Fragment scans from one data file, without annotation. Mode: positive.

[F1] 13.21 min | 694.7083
#M/Z,Relative intensity
87.0348,6
142.0543,8
250.1473,7
289.9297,7
312.3250,12
614.2184,9
616.0767,8
676.7010,100

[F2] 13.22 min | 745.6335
#M/Z,Relative intensity
69.0828,5
132.9722,5
146.0123,6
186.0947,7
488.1195,7
745.6273,100

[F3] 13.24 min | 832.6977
#M/Z,Relative intensity
119.9523,11
166.0862,100
173.9508,15
195.2484,14
206.1184,54
213.0551,12
352.9061,12
400.7750,14
400.8282,13
613.7123,17

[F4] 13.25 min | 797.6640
#M/Z,Relative intensity
62.8675,7
65.5267,7
69.7276,8
77.1900,7
91.3741,14
94.5247,8
114.1214,8
183.5394,9
223.9169,9
243.7158,10
797.6698,100

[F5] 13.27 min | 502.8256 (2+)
#M/Z,Relative intensity
88.1122,40
91.3674,5
164.9298,26
266.8781,22
284.8892,55
306.8715,11
368.8269,25
382.8619,7
386.8368,100
404.8478,65

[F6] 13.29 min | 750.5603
#M/Z,Relative intensity
88.1122,100

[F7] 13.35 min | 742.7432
#M/Z,Relative intensity
59.0494,11
138.8966,12
220.1514,10
352.7614,11
426.8311,11
441.0032,10
448.8154,12
510.7661,40
528.7785,100
546.7898,73
649.6879,11

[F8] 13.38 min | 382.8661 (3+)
#M/Z,Relative intensity
142.9483,9
164.9302,65
244.8959,6
262.9067,17
266.8785,45
284.8890,100
346.8468,4
364.8560,6

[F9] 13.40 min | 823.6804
#M/Z,Relative intensity
68.9380,8
74.0411,8
91.9059,9
254.9082,9
288.8785,9
290.9630,12
763.5493,10
823.6805,100

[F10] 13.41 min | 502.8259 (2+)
#M/Z,Relative intensity
88.1121,18
91.3747,6
164.9300,25
266.8779,18
284.8890,57
306.8709,13
368.8267,21
386.8374,100
404.8484,69

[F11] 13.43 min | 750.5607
#M/Z,Relative intensity
88.1122,100

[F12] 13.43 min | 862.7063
#M/Z,Relative intensity
88.1123,100
154.0893,10
196.0965,90
296.7565,11
366.9958,11
443.2335,10
550.7582,16
572.2567,11
605.0856,12
615.9942,12
630.7196,17
862.7041,40

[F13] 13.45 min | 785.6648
#M/Z,Relative intensity
59.0495,6
102.1277,10
185.9667,6
385.8753,7
543.4284,9
599.7497,8
785.6625,100

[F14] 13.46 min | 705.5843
#M/Z,Relative intensity
61.9090,2
68.9365,1
176.1978,2
353.2391,2
460.7809,2
471.0242,2
515.6517,2
705.5836,100

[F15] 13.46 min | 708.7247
#M/Z,Relative intensity
148.0643,5
267.3160,6
312.3268,6
340.3559,6
525.6800,5
551.3248,6
607.3932,14
690.7130,100

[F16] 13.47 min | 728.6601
#M/Z,Relative intensity
59.0737,62
69.0043,67
179.1747,75
568.8693,100

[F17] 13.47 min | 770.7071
#M/Z,Relative intensity
88.1122,100

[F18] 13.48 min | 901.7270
#M/Z,Relative intensity
118.8610,7
261.1438,8
547.8766,9
599.4922,11
621.4788,25
901.7197,100

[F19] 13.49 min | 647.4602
#M/Z,Relative intensity
73.9252,2
243.9088,3
245.8288,3
441.2900,5
534.2389,3
647.4604,100

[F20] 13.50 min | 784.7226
#M/Z,Relative intensity
59.0496,4
85.1016,3
102.1279,100
493.2024,3
656.4974,4

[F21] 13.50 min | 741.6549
#M/Z,Relative intensity
59.0608,100
72.8850,3
179.8495,4
227.8341,4
371.1102,4
444.0289,4
455.2515,4
459.2370,4
505.6611,4

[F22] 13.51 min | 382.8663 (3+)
#M/Z,Relative intensity
142.9482,9
164.9301,76
244.8955,7
262.9070,18
266.8783,46
284.8889,100
346.8445,4
364.8552,5
382.8643,3

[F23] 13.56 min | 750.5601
#M/Z,Relative intensity
88.1122,100

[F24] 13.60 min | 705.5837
#M/Z,Relative intensity
100.9943,5
108.0175,5
311.8121,6
636.3160,6
646.5618,6
705.5818,100

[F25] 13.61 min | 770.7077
#M/Z,Relative intensity
88.1121,100
154.9436,4
160.0357,4
160.0605,4
167.2090,5
448.2408,4
638.2204,6
669.5294,5

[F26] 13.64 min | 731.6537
#M/Z,Relative intensity
59.0495,4
74.9072,4
83.9864,5
150.9258,5
414.4979,5
731.6534,100

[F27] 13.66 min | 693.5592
#M/Z,Relative intensity
102.9951,9
116.0699,8
118.0809,10
130.9838,9
222.0371,10
227.2028,9
325.2138,53
341.0837,9
491.1920,12
693.5586,100

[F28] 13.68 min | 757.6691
#M/Z,Relative intensity
87.9339,7
128.8867,7
238.1671,6
327.4015,8
659.3580,7
662.4725,7
757.6701,100

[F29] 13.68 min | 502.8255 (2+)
#M/Z,Relative intensity
88.1122,24
164.9299,26
266.8782,20
284.8886,61
306.8711,11
368.8265,23
386.8367,100
404.8476,83

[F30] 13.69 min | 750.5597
#M/Z,Relative intensity
88.1122,100

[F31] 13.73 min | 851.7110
#M/Z,Relative intensity
74.0969,4
221.1501,4
293.8291,4
354.1309,5
597.4820,17
755.4549,5
851.7094,100

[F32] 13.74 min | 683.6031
#M/Z,Relative intensity
55.0183,12
72.9175,4
89.0056,11
90.9780,6
115.0215,11
126.1021,5
143.0165,100
159.1291,5
203.9770,5
258.0015,5
262.3054,7
268.8027,5

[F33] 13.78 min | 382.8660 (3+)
#M/Z,Relative intensity
142.9483,7
164.9301,68
244.8958,6
262.9069,18
266.8783,41
284.8889,100
346.8450,4
364.8554,5

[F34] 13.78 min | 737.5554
#M/Z,Relative intensity
128.0472,4
261.8716,5
309.1085,6
403.0433,5
410.1050,6
526.9655,5
728.1577,6
737.5554,100

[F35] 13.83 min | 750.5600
#M/Z,Relative intensity
88.1122,100

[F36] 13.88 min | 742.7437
#M/Z,Relative intensity
60.0811,12
73.9631,7
87.9356,8
220.0788,9
270.2725,8
426.8290,12
510.7672,17
528.7773,100
546.7870,68
547.4439,9
602.3604,8

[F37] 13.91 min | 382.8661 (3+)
#M/Z,Relative intensity
142.9480,10
164.9301,72
244.8962,5
262.9070,16
266.8785,44
284.8890,100
364.8543,5

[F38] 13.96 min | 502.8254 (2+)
#M/Z,Relative intensity
88.1121,20
164.9301,23
266.8784,18
284.8886,52
306.8706,10
368.8262,24
386.8370,100
404.8476,77

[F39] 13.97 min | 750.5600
#M/Z,Relative intensity
88.1122,100

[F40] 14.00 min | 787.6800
#M/Z,Relative intensity
84.9381,15
94.0755,18
176.0667,20
184.0740,29
244.1163,19
261.8600,19
333.9047,21
787.6757,100

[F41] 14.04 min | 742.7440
#M/Z,Relative intensity
59.0496,7
108.0779,5
221.2464,6
426.8285,7
510.7668,38
528.7769,100
546.7908,57
594.9958,7

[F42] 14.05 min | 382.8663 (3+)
#M/Z,Relative intensity
142.9483,8
164.9301,69
244.8968,6
262.9071,18
266.8784,45
284.8889,100
346.8460,4
364.8567,5

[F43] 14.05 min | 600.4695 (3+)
#M/Z,Relative intensity
133.0855,13
177.1123,14
284.8891,11
368.8282,3
386.8375,25
404.8477,100
415.2543,35
600.4729,12
775.0125,4
1416.1138,4

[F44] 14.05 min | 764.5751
#M/Z,Relative intensity
54.1715,5
69.4966,6
102.1280,100
210.5265,6
292.6207,6
591.4106,8

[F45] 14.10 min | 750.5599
#M/Z,Relative intensity
88.1122,100

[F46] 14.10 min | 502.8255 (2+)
#M/Z,Relative intensity
88.1122,13
164.9298,23
266.8773,18
284.8888,53
306.8712,15
368.8272,22
386.8372,100
404.8479,75

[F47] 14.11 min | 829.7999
#M/Z,Relative intensity
95.0857,4
225.2214,6
272.2971,3
523.4730,41
570.5480,100

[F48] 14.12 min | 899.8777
#M/Z,Relative intensity
88.1122,100

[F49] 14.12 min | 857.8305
#M/Z,Relative intensity
69.1549,20
71.8529,20
91.3748,100
92.1797,24
105.6323,21
133.7597,22
218.0591,25
284.7407,22
466.5769,22
517.8316,26

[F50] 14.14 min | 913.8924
#M/Z,Relative intensity
85.1012,5
102.1279,100

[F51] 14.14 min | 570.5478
#M/Z,Relative intensity
57.0702,8
67.0545,7
69.0700,4
71.0857,7
81.0702,6
83.0854,5
85.1013,6
95.0856,7
97.1019,4
109.1013,6
123.1163,4
133.0859,4
135.1174,5
225.2216,6
272.2971,5
305.1787,4
333.6607,4
567.0795,4
570.5468,100

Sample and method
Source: Homo sapiens
Instrument: Thermo Q Exactive Orbitrap
Strain: 22Rv1
Genotype: THEM6 knockout 1 (CRISPR)
Extract: butanol-methanol 1:1
Material: prostate cancer cells
Run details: chromatography: Reversed phase; Acquity CSH C18 (100 x 2.1mm, 1.7um); condition: 22rv1_T6_KO1
Title: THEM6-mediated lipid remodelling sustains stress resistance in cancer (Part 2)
